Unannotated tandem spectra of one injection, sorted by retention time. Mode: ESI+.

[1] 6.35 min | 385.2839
mass/charge  rel. int.
105.0701  999
198.9632  571
213.1146  524
274.1199  495
123.1174  447
152.9486  447
144.9669  419
191.0973  419
313.3264  419
343.1180  400
335.9408  371
217.1022  352
295.1883  352
245.9720  343
197.0056  333
216.9847  333
328.1865  333
183.0990  295
339.0342  295
140.1618  276
343.1992  276
328.3596  267
199.0923  247
262.7043  219
81.9560  209
312.2879  86

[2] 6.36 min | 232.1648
mass/charge  rel. int.
216.1358  999
217.1454  591
202.1186  496
157.1145  235
142.0817  209
184.1266  186
84.0978  179
201.1048  176
147.1149  166
152.0589  163
129.0702  157
153.0693  150
199.0194  150
207.0855  147
142.1624  144
121.0624  140
173.0836  140
208.0974  140
49.0661  137
106.1091  137
161.0950  137
184.1023  134
122.0939  131
133.0807  131
144.0912  131
172.1109  127
162.0880  124
146.0931  121
174.0880  121
193.0724  121
214.0396  121
186.0869  118
200.1107  118
119.8413  108
189.1183  108
106.0702  101

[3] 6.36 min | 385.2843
mass/charge  rel. int.
121.0909  999
144.9574  913
311.1424  809
149.1303  792
324.0348  792
131.9625  758
234.9999  758
160.0092  724
181.0472  724
165.1431  706
221.1475  706
109.0987  689
116.1014  689
124.1190  689
342.7569  689
202.1087  672
243.0589  672
123.1121  654
186.9244  654
230.8112  654
239.0724  620
250.1759  620
331.1246  620
174.1300  603
312.3056  603
136.9964  551
287.1158  534
204.9739  517
338.7595  517
216.9879  482
293.0072  482
382.3379  482
98.9832  448
292.0540  448
287.0416  413
334.3049  396

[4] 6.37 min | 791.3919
mass/charge  rel. int.
392.2343  999
177.1388  858
292.1881  635
152.1410  488
216.1038  266
534.3777  203
393.2389  186
394.2368  166
399.1925  163
195.1388  154
534.8847  134
791.3997  126
135.1181  124
178.1395  124
535.3896  120
136.0415  96
401.1871  80
450.7856  77
182.7814  76
177.0311  73
366.1896  73
369.2392  72
375.2036  72
400.1903  72
450.2801  72
732.4146  70
536.4062  69
177.0020  68
347.7719  68
374.1586  68
107.0894  66
535.8784  66
216.9833  64
374.4204  64
615.2656  62
173.1360  61

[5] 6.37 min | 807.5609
mass/charge  rel. int.
537.3882  999
538.3966  252
240.9503  234
226.9509  197
526.8039  181
539.4034  172
542.8633  169
538.8779  145
546.8449  145
455.0819  141
578.3316  141
538.5360  138
409.1356  135
673.2836  132
241.7697  129
470.2065  129
488.7722  129
226.1630  126
275.1821  126
297.1065  126
158.9682  120
386.0753  117
434.8173  117
537.2942  117
411.1510  114
344.4208  111
443.7738  111
710.0587  111
285.1126  108
397.7898  105
404.1907  105
658.7984  105
160.9321  101
216.9820  101
552.7626  101
714.1324  98

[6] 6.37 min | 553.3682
mass/charge  rel. int.
314.1761  999
313.1807  806
551.3436  634
223.1529  623
293.1757  580
359.2037  569
259.1164  526
395.4788  526
117.9612  494
372.6509  494
253.0159  483
385.1998  483
474.9184  462
328.8452  451
340.3329  451
512.3903  451
123.9372  440
287.1394  440
473.3420  440
239.0109  430
269.2123  398
305.2165  387
395.4273  387
403.2229  387
162.1235  365
241.1264  365
268.1096  365
492.2768  365
315.0128  354
449.1401  344
235.1830  333
198.8987  322
221.0468  322
315.1753  311
353.1672  301
303.0748  290

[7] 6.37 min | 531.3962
mass/charge  rel. int.
105.0022  999
143.0153  781
216.9808  754
403.1813  663
234.9948  608
385.1738  608
531.3962  590
159.0104  572
115.0273  554
138.1216  545
234.1494  545
144.0219  490
147.0666  490
123.0127  481
178.1292  463
198.0098  454
161.0255  445
262.9496  445
474.2619  445
192.8623  409
463.4806  409
122.8318  390
287.8684  390
386.1769  390
282.0959  381
404.1909  381
171.0081  372
196.1043  372
295.1918  372
305.0948  372
353.0139  372
515.4269  372
529.2416  372
230.9927  363
235.1269  363
368.3639  363

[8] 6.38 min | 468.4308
mass/charge  rel. int.
368.3493  999
311.2916  954
369.3519  358
102.0909  252
312.2942  203
328.3157  141
370.3600  104
123.1183  82
329.3232  74
412.3655  52
95.0844  51
109.1029  50
128.1068  50
236.8465  46

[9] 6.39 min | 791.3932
mass/charge  rel. int.
177.1406  999
392.2344  726
152.1447  706
534.8785  503
292.1908  457
216.1066  365
450.7906  302
393.2350  279
400.1873  276
372.1789  273
537.3931  246
451.2963  223
385.1700  220
534.3813  207
293.1947  187
311.2408  184
367.1959  181
288.1251  171
536.8607  171
234.9969  164
373.1898  164
731.3936  164
791.3857  161
404.2148  158
140.9571  151
195.1394  151
534.3319  151
535.8736  151
170.8807  148
178.1335  148
214.8412  148
399.1794  148
450.2907  148
491.0456  148
641.1503  148
95.9785  145

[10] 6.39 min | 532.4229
mass/charge  rel. int.
143.0158  999
216.9882  981
104.9970  676
115.0219  634
385.1734  467
125.0988  335
89.0119  317
198.9711  317
279.9506  317
144.9649  299
236.0018  299
162.9778  293
123.0061  287
206.1897  281
286.1151  281
106.0005  269
252.9983  269
404.1828  269
161.0255  263
145.0077  257
158.1040  257
180.9830  257
401.2311  257
403.1894  257
194.0916  245
257.0030  245
384.9499  245
177.1424  239
193.0891  239
264.1678  239
407.3220  239
322.0641  233
87.9802  227
106.9988  227
146.0089  227
223.0816  215

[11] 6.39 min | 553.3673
mass/charge  rel. int.
340.3214  999
283.2596  780
341.3222  374
551.3516  285
509.2684  255
313.1801  229
422.8156  204
422.3982  200
240.1786  192
320.9257  189
144.0912  185
257.8908  178
133.0807  174
102.1065  170
158.1691  170
296.3248  170
342.3264  170
123.1197  163
222.7992  159
133.0531  155
293.1402  155
505.3273  155
174.9162  152
280.8604  148
380.2198  144
454.9037  144
102.0901  141
121.1019  141
127.1059  141
171.0628  141
258.1082  141
205.0737  137
385.1765  137
368.3326  133
186.8727  130
367.3256  130

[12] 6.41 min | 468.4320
mass/charge  rel. int.
311.2941  999
368.3499  690
312.2959  327
102.0907  274
369.3533  200
468.4382  179
328.3178  111
123.1175  44

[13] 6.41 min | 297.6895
mass/charge  rel. int.
144.9616  999
201.0069  476
156.0859  438
128.9460  415
168.0772  415
133.0969  407
253.1884  400
53.0129  392
107.0689  361
162.9695  353
180.9724  353
184.1133  338
198.9716  338
240.1232  338
234.9903  330
144.0793  323
51.9516  315
126.9480  315
144.8497  307
184.9975  307
210.1325  307
216.9939  307
194.0834  292
212.1512  284
225.1436  284
281.2444  284
170.0959  277
171.1124  269
203.0296  269
219.0570  269
185.1220  246
217.9919  230
254.1998  215
253.0071  184
99.9460  177
107.0833  123

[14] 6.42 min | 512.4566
mass/charge  rel. int.
143.0156  999
115.0205  573
133.0335  239
161.0260  207
368.3508  198
311.2943  119
105.0011  117
369.3542  117
93.8611  82
170.0855  78
430.8011  76
144.0119  75
208.1407  75
89.0048  72
135.1808  72
362.2698  72
134.0315  69
59.9166  67
204.9997  67
409.3292  67
135.1160  66
140.8981  66
176.8644  66
179.0363  64
314.1593  64
95.0857  62
510.3158  62
74.9207  60
301.2275  60
371.2425  60
146.1004  59
452.8982  59
468.9432  59
123.1210  56
226.1692  54
311.0935  54

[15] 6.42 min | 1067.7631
mass/charge  rel. int.
553.3840  999
554.3795  506
313.1810  423
314.1802  294
153.1064  240
464.7719  224
537.4000  216
263.2080  207
405.1600  203
314.9459  195
556.2032  195
422.9222  191
349.1357  174
129.0660  170
447.1685  170
556.1281  170
642.6434  170
537.3850  166
552.1549  166
254.9969  162
551.3888  162
557.4619  162
315.9145  158
542.0247  153
883.7025  153
357.1172  149
401.1237  149
468.2108  149
513.5808  149
1065.7103  149
326.9297  145
555.3878  145
300.9029  141
332.8112  141
430.8383  141
477.8511  141

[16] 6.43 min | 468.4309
mass/charge  rel. int.
311.2920  999
368.3477  777
312.2957  461
369.3510  253
102.0910  247
468.4364  205
328.3174  161
103.0935  85
329.3162  80
123.1172  76
128.1036  59
202.1767  51
79.0063  47
109.1008  44
179.0762  43
234.9878  43
248.7832  43
369.2507  42
342.1529  41
370.3577  41

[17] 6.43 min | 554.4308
mass/charge  rel. int.
340.3188  999
283.2586  833
313.1962  546
341.3238  417
551.3425  282
552.5475  233
342.8675  224
102.0909  220
206.0496  220
228.2120  202
143.1371  197
251.0897  193
150.0895  188
200.0935  188
315.2001  188
439.8205  188
252.8305  184
273.1126  184
340.1090  166
300.2850  161
123.1121  152
283.9779  152
315.1683  152
366.3357  143
395.1662  143
508.2538  143
551.6636  143
109.0966  139
285.0858  139
276.2265  134
248.9088  130
479.3356  125
366.3597  121
385.1569  107
552.3697  103
336.9815  99

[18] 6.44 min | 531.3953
mass/charge  rel. int.
143.0159  999
216.9860  614
403.1802  425
104.9981  341
144.0172  309
385.1685  287
386.1760  287
234.9940  280
97.0952  200
218.9803  200
89.0007  189
134.0975  185
180.9830  167
154.0040  164
181.9831  164
162.9762  160
253.0141  160
159.0138  156
164.9590  153
524.5952  153
284.2127  149
340.9942  149
139.0659  145
198.9717  145
284.6894  145
486.3200  145
262.8528  138
166.8407  134
269.1013  134
528.4590  134
149.1328  131
331.2080  131
404.1778  131
144.9622  124
162.0269  124
372.2131  124

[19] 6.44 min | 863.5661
mass/charge  rel. int.
349.1770  999
537.3950  593
538.4007  372
350.1788  249
143.0181  162
485.8680  160
617.7661  137
260.9459  131
379.9909  129
482.9243  129
278.8892  123
350.8819  123
347.2228  120
606.3668  120
467.1989  115
350.2781  112
511.0846  109
554.3315  109
860.5727  109
220.0921  106
345.1526  106
797.5324  106
360.2532  101
386.1732  101
387.1947  98
350.1329  95
350.9154  95
385.1061  95
351.1802  92
365.0442  92
795.5239  92
119.9634  90
555.3958  90
575.8681  90
357.9600  87
517.1501  87

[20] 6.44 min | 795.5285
mass/charge  rel. int.
534.8845  999
537.3927  659
385.1712  623
452.2907  623
326.7351  449
526.0641  442
450.2895  413
353.9233  405
458.2891  384
302.7734  362
366.6850  347
367.1883  347
583.2904  347
282.1027  340
177.1318  333
358.7701  333
686.2101  333
403.1990  326
538.3776  319
607.2787  319
441.9979  311
377.1832  304
536.8792  304
562.5154  304
599.1835  297
281.1273  290
386.1654  290
539.3889  290
263.0916  282
319.2200  282
419.1809  282
290.1829  275
308.1898  275
221.1327  268
424.7946  268
793.4849  268

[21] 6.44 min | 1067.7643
mass/charge  rel. int.
553.3796  999
313.1791  995
555.3698  613
554.3802  472
537.3887  395
552.4211  250
536.4827  245
243.1489  232
448.0020  218
264.2195  213
315.1879  204
235.9865  200
313.1363  200
288.9144  186
326.0447  186
427.1937  186
350.8968  182
467.8961  182
80.8963  173
551.4218  168
756.1788  168
129.0431  164
353.8671  164
456.8287  164
539.4002  159
437.8983  154
552.8657  154
507.6168  150
225.8279  145
263.1917  145
467.1645  145
554.2799  145
617.3408  145
526.5208  141
551.2803  141
511.2556  136

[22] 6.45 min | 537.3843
mass/charge  rel. int.
537.3913  999
369.2060  57
385.1711  47
144.9629  41
216.9846  37
404.1841  37
234.9918  27
198.9705  17
403.1815  17
303.1477  16
440.8188  16
202.0947  16
368.1387  16
156.0710  16
431.5202  16
437.8235  16
140.1124  15
285.0388  15
246.2907  15
488.8033  15
509.0750  14
535.1928  14
110.8479  14
140.1525  14
233.1547  14
366.2051  14
503.9554  14
194.1110  13
407.2940  13
370.2279  13
370.6942  13
243.1615  12
309.1971  12
173.9909  12
218.9833  12
411.2280  12

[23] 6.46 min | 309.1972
mass/charge  rel. int.
201.0048  999
203.0068  729
182.9981  531
146.9991  513
149.0915  477
221.0185  459
129.9922  432
230.1043  432
295.7941  432
124.1102  414
226.8701  369
139.0495  360
143.0300  360
158.9787  360
213.0015  360
160.9725  351
196.8661  351
110.9716  333
160.9549  333
198.9689  333
220.8813  333
184.9947  324
262.1595  306
276.1472  306
253.0016  297
144.9718  288
180.0764  288
239.0295  288
121.0143  225
261.1486  189
187.0796  153
107.0482  90

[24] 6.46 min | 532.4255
mass/charge  rel. int.
143.0160  999
216.9881  641
162.9741  526
403.1815  493
234.9939  465
386.1715  465
385.1769  337
198.9777  312
282.0928  243
144.9599  238
86.0955  230
349.2063  230
248.1872  226
179.0389  218
216.1503  218
294.2830  218
100.8534  214
165.0895  214
200.9983  214
62.0365  210
177.0047  210
488.3194  206
294.0748  201
115.0212  189
235.9944  189
277.2166  189
105.0005  185
106.9927  177
351.6654  177
134.9887  173
161.0281  173
388.1903  173
144.0172  169
340.2523  169
472.0559  169
89.0032  160

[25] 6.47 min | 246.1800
mass/charge  rel. int.
230.1535  999
231.1600  604
216.1382  345
215.1292  165
175.0954  85
214.1217  84
189.1131  74
174.0920  71
221.1057  69
232.1601  60
200.1078  53
201.1164  45
134.0984  42

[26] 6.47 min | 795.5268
mass/charge  rel. int.
795.5301  999
450.2860  517
537.3935  492
101.0314  290
459.2399  281
775.4791  276
450.1526  266
240.9597  256
385.1635  246
366.7004  241
372.2824  241
233.1942  236
281.1308  236
329.1085  236
450.7912  236
215.0631  231
385.1809  231
793.5189  221
358.2991  216
93.0721  212
748.3945  212
216.9909  207
392.2361  207
507.1283  207
563.2239  207
534.3787  202
535.3960  202
659.3660  202
219.0039  197
367.1923  197
537.5391  197
710.5047  197
404.8675  192
534.8725  192
177.1319  187
234.2196  187

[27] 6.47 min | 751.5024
mass/charge  rel. int.
537.3904  999
710.3721  986
385.1766  958
689.5409  862
225.1406  753
174.0435  726
546.8871  726
625.0997  712
358.8871  684
609.1345  684
509.6954  630
356.7072  616
393.1590  616
276.0282  602
341.1230  602
576.2362  588
709.4044  588
711.4248  575
313.1470  561
315.1260  561
242.9597  547
311.3603  534
493.2800  534
219.0069  520
311.2900  520
683.4498  520
484.8071  507
107.0462  493
237.0795  493
465.1407  493
213.1351  479
580.2566  479
216.9939  465
309.2216  465
595.3604  465
184.9510  452

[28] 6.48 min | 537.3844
mass/charge  rel. int.
537.3925  999
216.9811  59
403.1890  41
144.9654  34
385.1622  30
123.1122  28
369.2093  26
253.0032  25
218.9814  22
385.6887  21
137.0431  21
409.1723  20
403.2194  20
416.2971  19
198.0128  19
128.9460  18
186.9382  18
370.2576  18
188.0665  18
311.3043  18
225.2363  17
250.0471  17
105.0009  17
160.2059  17
515.5856  17
202.1033  16
180.9189  16
232.1863  16
243.1628  16
296.1915  16
357.3092  16
370.2232  16
432.3063  16
133.0028  16
146.0139  16
249.1478  16

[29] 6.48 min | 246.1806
mass/charge  rel. int.
230.1535  999
246.1840  690
231.1598  374
215.1300  149
216.1367  143
232.1607  75
214.1237  59
221.1040  56
200.1078  55
174.1308  48
217.1396  48
174.0903  45

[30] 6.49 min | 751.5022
mass/charge  rel. int.
710.3848  999
216.9812  986
289.0688  636
136.0407  623
711.3683  597
385.1807  571
709.3852  571
710.4679  571
309.2043  545
219.0188  532
334.1234  532
342.8531  532
366.1824  532
408.0136  519
534.9445  519
283.2508  506
553.3904  506
175.1192  493
441.1953  493
469.4478  493
538.4000  493
390.0476  480
139.0684  467
198.9775  467
413.2205  467
490.3494  467
537.3961  467
595.3170  467
702.4109  467
319.9533  454
393.1750  454
508.1870  441
183.0481  428
242.9568  428
676.1537  428
679.0240  428

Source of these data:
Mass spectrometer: maXis
Dose: 10 µM
Run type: standard
Extract: methanol
Study: NIH Pharmacologically Active Library
